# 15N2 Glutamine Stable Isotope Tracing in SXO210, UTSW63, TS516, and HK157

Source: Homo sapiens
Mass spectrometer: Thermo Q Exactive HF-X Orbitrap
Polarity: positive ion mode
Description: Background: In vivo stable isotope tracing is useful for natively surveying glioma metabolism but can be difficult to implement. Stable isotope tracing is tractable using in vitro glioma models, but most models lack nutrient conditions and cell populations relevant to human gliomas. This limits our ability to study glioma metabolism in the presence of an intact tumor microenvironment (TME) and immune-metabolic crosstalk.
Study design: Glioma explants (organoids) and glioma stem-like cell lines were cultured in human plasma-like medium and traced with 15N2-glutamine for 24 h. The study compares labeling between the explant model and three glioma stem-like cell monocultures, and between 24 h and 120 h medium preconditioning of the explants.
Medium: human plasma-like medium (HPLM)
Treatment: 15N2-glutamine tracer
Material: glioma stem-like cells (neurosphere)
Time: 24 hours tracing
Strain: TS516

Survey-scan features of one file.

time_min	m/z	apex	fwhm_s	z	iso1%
1.90	720.547	3.9e4	14	-	-
1.90	307.309	3.4e4	9	-	-
1.90	806.567	3.1e4	9	-	-
1.92	198.185	2.7e5	8	-	-
1.92	282.145	2.0e5	8	-	-
1.92	798.538	1.5e5	24	-	-
1.92	163.148	9.6e4	6	-	-
1.92	431.084	4.8e4	32	-	-
1.94	188.091	9.2e4	47	-	-
1.94	103.086	6.9e4	44	-	-
1.94	771.510	5.3e4	28	-	-
1.94	128.107	5.2e4	24	-	-
1.94	246.242	4.3e4	17	-	-
1.94	124.112	3.7e4	5	-	-
1.96	99.055	2.1e5	209	-	-
1.96	202.107	1.6e5	14	-	-
1.96	111.055	8.1e4	55	-	-
1.96	241.235	7.7e4	36	-	-
1.96	142.122	6.2e4	9	-	-
1.96	105.042	5.2e4	28	-	-
1.96	131.117	5.0e4	15	-	-
1.96	242.283	4.7e4	20	-	-
1.96	228.231	3.6e4	34	-	-
1.98	285.333	1.8e5	38	-	-
1.98	187.143	1.5e5	7	-	-
1.98	312.324	1.4e5	23	-	-
1.98	346.309	8.6e4	40	-	-
1.98	214.035	7.5e4	15	-	-
1.98	132.065	6.7e4	29	-	-
1.98	355.069	5.3e4	45	-	-
1.98	414.320	5.1e4	33	-	-
1.98	244.226	5.0e4	22	-	-
1.98	280.263	4.4e4	10	-	-
1.98	824.552	4.2e4	7	-	-
2.00	304.307	3.0e5	20	-	-
2.00	304.399	1.4e5	16	-	-
2.00	170.117	1.1e5	14	-	-
2.00	283.281	1.1e5	38	-	-
2.00	301.211	7.2e4	5	-	-
2.00	209.125	5.0e4	8	-	-
